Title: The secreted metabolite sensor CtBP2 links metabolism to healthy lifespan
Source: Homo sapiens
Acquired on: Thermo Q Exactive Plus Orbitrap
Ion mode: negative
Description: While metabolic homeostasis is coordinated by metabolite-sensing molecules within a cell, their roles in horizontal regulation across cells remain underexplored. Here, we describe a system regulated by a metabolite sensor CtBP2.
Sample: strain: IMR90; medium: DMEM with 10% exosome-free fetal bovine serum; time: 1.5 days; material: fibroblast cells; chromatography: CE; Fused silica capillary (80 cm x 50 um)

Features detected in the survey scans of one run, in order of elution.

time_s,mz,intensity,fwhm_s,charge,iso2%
63,680.035,9.2e3,6,-,-
63,292.923,4.8e3,3,-,-
93,96.969,5.7e4,2,-,-
93,78.959,4.2e4,2,-,-
94,174.947,1.6e4,2,-,-
95,78.959,2.7e5,3,-,-
95,76.970,8.1e3,3,-,-
99,75.562,1.8e4,10,-,-
100,96.960,6.9e3,7,-,-
103,176.936,2.5e4,12,-,-
103,98.974,5.4e3,11,-,-
106,174.947,3.2e4,12,-,-
106,108.996,3.1e4,19,-,-
106,94.981,3.7e4,19,-,-
106,176.936,3.0e4,7,-,-
106,76.970,1.5e4,11,-,-
107,512.822,2.8e4,48,-,-
107,75.562,1.8e4,4,-,-
107,682.040,1.3e4,49,-,-
109,98.974,7.0e3,32,-,-
111,254.913,8.5e3,48,-,-
111,194.988,7.4e3,40,-,-
111,409.145,5.4e3,48,-,-
112,76.970,1.4e4,8,-,-
114,174.947,3.6e4,14,-,-
114,94.981,3.5e4,4,-,-
114,176.936,2.6e4,5,-,-
115,806.753,5.3e3,17,-,-
115,423.161,4.9e3,48,-,-
116,75.562,1.9e4,8,-,-
116,608.835,5.4e3,40,-,-
117,176.936,2.8e4,2,-,-
118,394.846,4.9e3,33,-,-
121,108.996,3.4e4,12,-,-
121,76.970,1.5e4,4,-,-
121,412.882,7.9e3,48,-,-
121,75.562,1.8e4,5,-,-
121,158.925,9.0e3,43,-,-
122,390.900,6.4e4,51,-,-
122,394.975,4.8e3,34,-,-
